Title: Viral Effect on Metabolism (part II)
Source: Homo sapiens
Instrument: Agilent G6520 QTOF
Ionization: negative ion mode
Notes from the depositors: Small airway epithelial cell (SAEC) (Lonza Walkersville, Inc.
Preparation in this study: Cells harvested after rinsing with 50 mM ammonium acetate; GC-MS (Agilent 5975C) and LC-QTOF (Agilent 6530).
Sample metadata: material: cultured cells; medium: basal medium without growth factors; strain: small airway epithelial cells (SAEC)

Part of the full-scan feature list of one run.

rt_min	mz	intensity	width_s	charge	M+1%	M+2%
1.98	599.526	7.4e3	11	1	39	39
1.98	396.347	6.6e3	16	1	32	-
1.98	627.556	4.5e3	12	1	35	32
1.98	535.519	4.0e3	10	1	39	-
1.98	571.496	3.6e3	11	1	36	43
1.98	402.311	2.4e3	12	-	-	-
1.98	585.340	1.9e3	17	1	43	-
2.00	426.357	1.2e4	17	1	28	-
2.00	59.015	1.1e4	20	-	-	-
2.00	623.572	2.7e3	12	1	41	-
2.00	402.313	2.5e3	23	-	-	-
2.00	626.547	2.0e3	12	-	-	-
2.00	348.325	1.8e3	10	-	-	-
2.01	366.337	1.8e4	16	1	28	-
2.01	157.123	9.9e3	19	1	12	-
2.01	563.551	7.2e3	11	1	44	10
2.03	336.327	1.7e5	13	1	24	4
2.03	591.581	4.2e3	12	-	-	-
2.06	308.295	9.0e3	13	1	24	-
2.06	350.306	1.8e3	31	-	-	-
2.08	253.093	6.8e3	20	1	19	-
2.08	334.311	2.7e3	15	-	-	-
2.08	364.357	2.4e3	13	-	-	-
2.10	205.159	3.0e3	14	-	-	-
2.10	514.964	1.8e3	18	-	-	-
2.15	512.971	2.0e3	18	-	-	-
2.16	498.953	1.9e3	20	-	-	-
2.18	123.012	5.1e3	23	-	-	-
2.20	188.940	4.8e3	9	-	-	-
2.20	269.042	3.4e3	13	-	-	-
2.20	500.950	1.8e3	19	-	-	-
2.21	176.045	1.5e4	18	-	-	-
2.21	233.045	1.3e4	18	1	15	-
2.21	177.042	5.9e3	19	-	-	-
2.21	116.961	5.0e3	27	-	-	-
2.21	255.027	3.9e3	19	-	-	-
2.21	174.956	3.3e3	20	-	-	-
2.21	168.966	3.3e3	17	-	-	-
2.21	156.950	3.0e3	19	-	-	-
2.21	341.107	3.0e3	15	-	-	-
2.21	215.035	2.7e3	17	-	-	-
2.21	202.054	2.3e3	16	-	-	-
2.23	136.937	8.0e3	18	-	-	-
2.23	168.963	3.5e3	9	-	-	-
2.23	204.913	2.8e3	14	-	-	-
2.25	172.958	3.5e4	18	-	-	-
2.25	285.047	5.7e3	19	-	-	-
2.25	194.940	3.6e3	17	-	-	-
2.25	155.947	3.1e3	18	-	-	-
2.25	196.995	2.1e3	17	-	-	-
2.25	261.064	1.9e3	17	-	-	-
2.28	154.947	2.8e4	18	-	-	-
2.28	351.093	1.9e3	15	-	-	-
2.28	134.973	1.8e3	23	-	-	-
2.30	253.020	4.6e3	17	-	-	-
2.30	237.091	2.4e3	18	-	-	-
2.31	186.973	6.9e3	18	-	-	-
2.31	173.957	4.1e3	18	-	-	-
2.31	297.152	1.8e3	18	-	-	-
2.33	337.235	2.3e3	57	-	-	-
2.35	284.267	8.8e3	17	1	19	-
2.35	265.147	2.2e3	21	-	-	-
2.36	1015.984	5.0e3	18	1	35	16
2.36	269.247	2.6e3	18	-	-	-
2.36	183.007	2.3e3	19	-	-	-
2.36	127.004	2.2e3	13	-	-	-
2.36	199.170	2.1e3	29	-	-	-
2.38	241.217	5.0e3	18	-	-	-
2.38	882.996	4.5e3	14	1	24	-
2.38	112.986	1.9e3	14	-	-	-
2.40	119.036	1.6e5	16	1	7	-
2.40	966.997	1.1e5	16	1	19	3
2.40	966.000	5.7e4	15	-	-	-
2.40	283.264	5.0e4	16	-	-	-
2.40	996.010	1.6e4	29	1	25	5
2.40	1033.988	1.4e4	21	1	25	-
2.40	227.201	6.3e3	17	1	19	-
2.40	325.184	4.5e3	14	1	20	-
2.40	311.168	4.2e3	16	-	-	-
2.40	867.002	3.3e3	17	-	-	-
2.40	115.076	3.2e3	20	-	-	-
2.41	982.991	1.0e5	15	1	20	4
2.41	255.233	7.3e4	17	1	20	3
2.41	940.000	2.3e4	14	1	22	-
2.41	125.007	1.6e4	11	1	8	-
2.41	955.972	1.5e4	16	1	25	35
2.41	253.216	6.7e3	15	1	22	-
2.41	171.138	4.0e3	51	-	-	-
2.41	715.973	4.0e3	14	-	-	-
2.41	143.107	3.9e3	32	-	-	-
2.41	232.924	3.6e3	22	-	-	-
2.41	137.028	3.3e3	13	-	-	-
2.41	339.201	2.8e3	15	-	-	-
2.41	292.890	2.8e3	11	1	28	-
2.41	129.092	2.3e3	16	-	-	-
2.41	312.985	1.9e3	12	-	-	-
2.41	116.072	1.7e3	22	-	-	-
2.43	116.928	1.1e4	5	1	10	-
2.43	281.248	6.9e3	16	1	22	-
2.43	279.232	1.8e3	14	-	-	-
2.43	866.005	1.7e3	18	-	-	-
2.43	176.981	1.7e3	21	-	-	-
2.45	235.181	2.4e4	4	-	-	-
2.45	236.177	5.6e3	5	-	-	-
2.45	461.308	3.8e3	5	-	-	-
2.45	188.940	2.6e3	8	-	-	-
2.46	233.154	2.0e4	4	1	18	-
2.46	944.939	3.1e3	6	1	25	-
2.48	894.943	7.7e3	5	-	-	-
2.48	844.945	7.1e3	6	1	20	-
2.48	433.293	2.9e3	8	1	23	-
2.50	794.949	7.4e3	6	1	18	-
2.50	744.952	5.2e3	7	1	16	-
2.50	407.279	1.8e3	13	-	-	-
2.53	694.955	4.1e3	9	1	19	-
2.55	644.957	3.5e3	11	1	23	-
2.55	494.968	2.5e3	23	-	-	-
2.55	480.969	2.0e3	17	-	-	-
2.58	530.965	1.7e3	15	-	-	-
2.60	594.962	3.1e3	13	-	-	-
2.61	430.973	2.6e3	22	1	16	-
2.63	544.965	3.0e3	16	-	-	-
2.63	253.074	2.4e3	38	-	-	-
2.68	794.948	3.4e3	15	1	17	-
2.71	744.953	2.6e3	18	-	-	-
2.73	444.970	2.6e3	21	-	-	-
2.75	285.045	3.5e3	37	-	-	-
2.76	330.979	3.2e3	33	1	12	-
2.76	380.975	2.7e3	27	-	-	-
2.76	261.057	2.1e3	35	-	-	-
2.76	344.981	2.0e3	28	-	-	-
2.78	280.984	3.8e3	38	-	-	-
2.80	208.071	7.9e3	36	-	-	-
2.80	130.992	3.0e3	37	-	-	-
2.80	394.974	2.2e3	33	-	-	-
2.81	1176.235	5.8e3	59	1	42	-
2.81	1040.038	5.5e3	64	-	-	-
2.81	208.934	1.7e3	33	-	-	-
2.83	644.959	2.3e3	21	1	18	-
2.85	263.041	1.9e3	14	-	-	-
2.86	339.032	1.9e3	30	-	-	-
2.88	207.069	5.4e4	36	-	-	-
2.88	209.068	3.3e3	36	-	-	-
2.90	230.986	4.6e3	37	-	-	-
2.91	180.990	2.9e3	39	-	-	-
2.93	193.054	5.5e3	28	1	11	-
2.98	271.083	2.0e3	32	-	-	-
2.98	274.054	1.7e3	26	-	-	-
3.00	395.246	2.1e3	9	-	-	-
3.01	253.020	2.0e3	29	-	-	-
3.03	421.224	7.8e3	8	1	24	8
3.03	351.223	2.9e3	8	-	-	-
3.03	286.102	2.0e3	31	-	-	-
3.05	248.973	1.9e4	38	-	-	-
3.05	381.231	2.7e3	6	1	24	-
3.05	425.258	1.8e3	6	-	-	-
3.05	176.983	1.7e3	27	-	-	-
3.06	337.218	2.8e3	9	1	22	-
3.11	233.058	7.1e3	6	-	-	-
3.11	307.207	3.2e3	4	-	-	-
3.13	283.278	5.1e3	6	-	-	-
3.13	232.937	2.2e3	6	-	-	-
3.13	256.249	2.0e3	6	-	-	-
3.15	208.083	8.3e3	6	-	-	-
3.15	193.065	7.1e3	6	1	15	-
3.15	235.194	2.0e3	6	-	-	-
3.16	175.054	9.3e4	6	-	-	-
3.16	293.192	6.5e3	6	1	20	-
3.16	131.002	3.2e3	6	-	-	-
3.16	380.991	2.4e3	6	-	-	-
3.16	253.033	2.3e3	6	-	-	-
3.16	171.150	1.9e3	6	-	-	-
3.18	172.969	1.1e4	6	-	-	-
3.18	181.001	2.8e3	6	-	-	-
3.18	141.026	2.6e3	6	-	-	-
3.18	271.099	2.2e3	6	-	-	-
3.25	180.990	3.0e3	15	-	-	-
3.26	235.181	2.1e3	53	-	-	-
3.26	233.001	1.8e3	4	-	-	-
3.28	265.147	1.1e4	9	1	18	10
3.28	250.145	2.4e3	7	-	-	-
3.30	367.357	2.2e3	11	-	-	-
3.31	283.067	3.2e3	9	1	20	-
3.31	232.924	2.5e3	193	-	-	-
3.35	325.184	9.7e3	11	1	24	8
3.36	130.993	3.1e3	20	-	-	-
3.43	311.168	7.2e3	12	1	23	9
3.45	209.069	4.0e3	331	-	-	-
3.53	297.152	2.4e3	14	1	28	-
3.55	207.069	5.5e4	463	-	-	-
3.56	134.047	2.1e3	21	-	-	-
3.56	325.021	1.9e3	26	1	24	54
3.58	341.108	4.9e3	85	1	19	-
3.58	444.971	1.8e3	43	-	-	-
3.60	311.294	3.9e3	13	1	24	-
3.60	230.988	3.7e3	227	-	-	-
3.60	271.084	2.6e3	98	-	-	-
3.60	286.102	2.1e3	26	-	-	-
3.75	245.042	4.3e3	50	1	10	-
3.75	248.050	1.8e3	62	-	-	-
3.80	379.251	2.4e3	14	1	33	30
3.81	283.264	2.0e5	13	1	19	2
3.81	194.936	1.7e3	35	-	-	-
3.85	193.054	7.4e3	455	-	-	-
3.86	251.095	4.4e3	12	-	-	-
3.90	285.045	3.4e3	481	1	22	-
3.91	225.080	2.4e3	205	-	-	-
3.91	286.100	2.0e3	10	-	-	-
3.93	269.248	6.3e3	15	1	19	-
3.93	377.084	2.4e3	82	1	29	-
4.01	180.990	2.9e3	60	-	-	-
4.01	253.073	2.4e3	68	-	-	-
4.03	241.072	1.9e3	16	-	-	-
4.05	255.233	1.4e5	16	1	18	2
4.10	351.223	1.7e3	18	-	-	-
4.18	241.217	5.8e3	22	1	18	-
4.18	211.064	1.8e3	36	-	-	-
4.25	116.072	3.0e3	40	-	-	-
4.26	248.972	2.1e4	392	1	5	-
4.43	227.201	1.4e4	17	1	17	-
4.46	130.993	3.3e3	424	-	-	-
4.46	135.971	1.9e3	76	-	-	-
4.51	313.217	1.1e4	15	1	24	-
4.51	253.073	2.4e3	133	-	-	-
4.58	339.032	1.8e3	69	-	-	-
4.61	594.962	1.8e3	407	-	-	-
4.65	304.236	1.7e3	15	-	-	-
4.66	301.216	4.2e3	20	1	21	-
4.70	303.232	6.2e3	16	-	-	-
4.70	341.106	2.6e3	20	-	-	-
4.75	644.958	1.7e3	343	-	-	-
4.81	299.201	1.5e4	15	1	22	-
4.83	199.170	9.0e3	16	-	-	-
4.93	794.949	2.1e3	359	-	-	-
4.95	894.944	1.7e3	339	-	-	-
4.96	263.043	1.9e3	90	-	-	-
4.98	235.181	2.6e3	113	-	-	-
5.05	844.946	1.9e3	347	1	15	-
5.10	215.036	1.8e3	127	-	-	-
5.15	253.020	2.4e3	122	-	-	-
5.16	263.040	1.8e3	11	-	-	-
5.20	293.176	2.0e3	18	-	-	-
5.31	380.975	2.1e3	211	-	-	-
5.33	237.082	2.2e3	14	-	-	-
5.35	339.032	2.1e3	91	1	24	-
5.40	171.139	4.2e3	58	-	-	-
5.40	286.102	2.1e3	336	-	-	-
5.40	208.934	1.8e3	191	-	-	-
5.40	444.971	1.8e3	352	-	-	-
5.46	280.984	3.3e3	140	-	-	-
5.48	274.053	2.3e3	235	-	-	-
5.53	275.105	1.7e3	168	-	-	-
5.56	180.991	2.9e3	333	-	-	-
5.65	247.048	1.0e4	191	-	-	-
5.75	157.123	7.7e3	33	1	11	-
5.80	233.001	1.8e3	8	-	-	-
5.88	325.020	2.5e3	163	-	-	-
5.95	261.057	2.1e3	159	-	-	-
5.98	249.027	6.4e3	93	-	-	-
6.05	177.042	5.3e3	688	-	-	-
6.11	143.107	7.3e3	19	-	-	-
6.13	194.937	1.8e3	43	-	-	-
6.13	215.036	1.7e3	271	-	-	-
6.15	253.020	2.2e3	67	-	-	-
6.26	255.027	2.0e3	201	-	-	-
6.40	271.084	2.8e3	256	-	-	-
6.43	129.092	2.0e3	27	-	-	-
6.46	61.989	2.7e3	24	-	-	-
6.58	253.071	2.1e3	7	-	-	-
6.65	175.043	9.5e4	739	-	-	-
6.75	176.045	1.2e4	732	-	-	-
6.75	330.980	2.7e3	218	-	-	-
6.81	249.026	5.6e3	66	-	-	-
6.85	211.064	2.0e3	319	-	-	-
6.86	115.076	4.1e3	17	-	-	-
6.90	380.974	1.7e3	14	-	-	-
6.98	225.080	2.0e3	174	-	-	-
7.01	208.071	8.0e3	424	-	-	-
7.10	235.181	2.0e3	216	-	-	-
7.13	242.176	1.0e4	15	1	17	-
7.15	325.020	2.0e3	62	-	-	-
7.40	263.042	2.2e3	26	-	-	-
7.65	121.029	3.9e3	15	1	16	-
7.70	253.073	2.3e3	122	-	-	-
7.73	275.105	1.7e3	35	-	-	-
7.76	280.984	3.0e3	298	-	-	-
7.76	263.041	1.7e3	14	-	-	-
7.78	233.045	8.6e3	542	-	-	-
7.88	430.973	1.8e3	187	-	-	-
7.96	249.027	5.5e3	51	-	-	-
8.13	380.975	1.9e3	256	-	-	-
8.15	230.988	3.5e3	178	-	-	-
8.30	263.043	1.7e3	67	-	-	-
8.66	247.047	1.2e4	360	-	-	-
8.66	249.029	6.4e3	68	-	-	-
8.68	325.020	3.0e3	156	1	24	46
8.71	232.924	2.1e3	109	-	-	-
8.73	261.057	1.9e3	60	-	-	-
8.73	208.935	1.9e3	47	-	-	-
8.75	233.001	3.0e3	21	-	-	-
8.75	274.053	2.7e3	369	-	-	-
8.75	339.032	2.6e3	113	-	-	-
8.75	280.986	2.4e3	13	-	-	-
8.78	248.047	1.9e3	22	-	-	-
8.91	253.215	1.7e3	8	1	30	-
9.00	253.073	1.9e3	30	-	-	-
9.16	271.084	2.1e3	130	-	-	-
9.30	253.020	2.7e3	259	1	14	-
9.58	280.982	2.6e3	15	-	-	-
9.63	330.981	2.0e3	180	-	-	-
9.70	253.071	1.7e3	66	-	-	-
9.71	237.091	2.0e4	15	1	12	8
9.75	249.030	4.9e3	6	-	-	-
9.75	238.093	2.3e3	13	-	-	-
9.75	259.071	2.0e3	14	-	-	-
9.76	232.923	1.8e3	120	1	20	-
9.78	128.035	3.6e3	14	-	-	-
9.86	249.027	4.7e3	7	-	-	-
9.88	982.992	7.2e4	4	1	20	3
9.88	966.997	4.3e4	4	-	-	-
9.88	1033.987	1.9e4	4	1	22	-
9.88	955.972	1.5e4	4	1	19	34
9.88	1176.234	1.2e4	4	1	36	-
9.88	996.008	1.1e4	4	1	26	-
9.88	281.248	3.3e3	7	-	-	-
9.88	940.001	3.0e3	4	-	-	-
9.88	325.184	2.0e3	9	-	-	-
9.88	365.261	2.0e3	38	1	24	-
10.06	249.030	5.3e3	76	-	-	-
10.30	209.069	2.4e3	99	-	-	-
10.40	325.020	2.4e3	126	-	-	-
10.61	180.993	2.4e3	79	-	-	-
10.65	116.962	4.5e3	212	-	-	-
10.68	407.276	1.8e3	9	-	-	-
10.75	257.046	1.7e3	129	-	-	-
10.75	269.044	1.7e3	93	-	-	-
10.81	230.988	2.3e3	67	-	-	-
11.00	235.181	2.0e3	126	-	-	-
11.01	255.027	2.4e3	152	-	-	-
11.01	156.952	1.7e3	105	-	-	-
11.05	194.939	1.9e3	183	-	-	-
11.11	141.016	1.4e4	148	-	-	-
11.11	134.973	1.8e3	111	-	-	-
11.15	176.983	3.4e3	115	-	-	-
11.18	204.913	5.5e3	160	-	-	-
11.21	310.877	1.7e3	56	-	-	-
11.26	59.014	5.9e3	557	-	-	-
11.28	294.903	2.3e3	59	-	-	-
11.30	470.254	1.8e3	49	-	-	-
11.31	98.952	2.0e3	103	-	-	-
11.36	188.939	9.6e3	102	-	-	-
11.41	122.967	8.6e3	157	-	-	-
11.45	228.931	2.3e3	83	-	-	-
11.46	249.030	4.1e3	127	-	-	-
11.56	255.026	2.2e3	75	-	-	-
11.58	244.905	1.8e3	92	-	-	-
11.88	180.992	1.9e3	40	-	-	-
11.93	432.265	1.7e3	116	-	-	-
11.94	230.990	1.8e3	27	-	-	-
11.96	325.021	2.2e3	11	-	-	-
12.44	325.017	2.2e3	12	-	-	-
12.44	230.988	1.7e3	46	-	-	-
12.46	473.284	2.0e3	63	-	-	-
12.63	447.272	2.4e3	104	-	-	-
12.64	325.020	2.1e3	24	-	-	-
12.73	447.276	2.2e3	6	-	-	-
12.73	174.059	2.0e3	407	-	-	-
12.88	138.941	4.8e3	267	-	-	-
12.91	416.268	3.8e3	300	-	-	-
13.01	473.282	2.1e3	84	-	-	-
13.13	607.383	2.9e3	575	-	-	-
13.18	540.052	1.5e4	13	1	22	5
13.18	662.100	1.2e4	12	1	29	7
13.18	562.033	3.5e3	14	1	19	-
13.18	202.054	2.0e3	247	-	-	-
13.18	578.009	1.8e3	13	-	-	-
13.26	220.887	1.9e3	106	-	-	-
13.64	249.026	3.4e3	39	-	-	-
13.71	489.283	2.0e3	16	1	38	-
13.73	461.287	1.8e3	61	-	-	-
13.76	982.992	2.4e4	4	1	18	-
13.76	955.972	4.6e3	4	1	22	38
13.76	968.000	2.7e3	21	1	15	-
13.76	1041.041	2.0e3	4	-	-	-
13.76	253.216	1.9e3	9	1	20	-
13.78	274.053	1.9e3	80	-	-	-
13.84	459.310	2.5e3	515	-	-	-
13.86	473.283	2.3e3	127	-	-	-
13.86	230.989	1.7e3	54	-	-	-
13.89	432.265	1.8e3	185	-	-	-
13.94	249.022	3.1e3	19	-	-	-
13.99	435.285	2.1e3	104	1	43	-
14.11	249.027	3.1e3	66	-	-	-
14.11	487.281	2.3e3	180	-	-	-
14.14	489.277	1.9e3	8	-	-	-
14.16	514.299	2.2e3	165	-	-	-
14.16	489.283	1.8e3	42	-	-	-
14.29	253.020	3.9e3	260	-	-	-
14.43	463.291	1.7e3	62	-	-	-
14.76	306.076	3.2e3	24	1	20	-
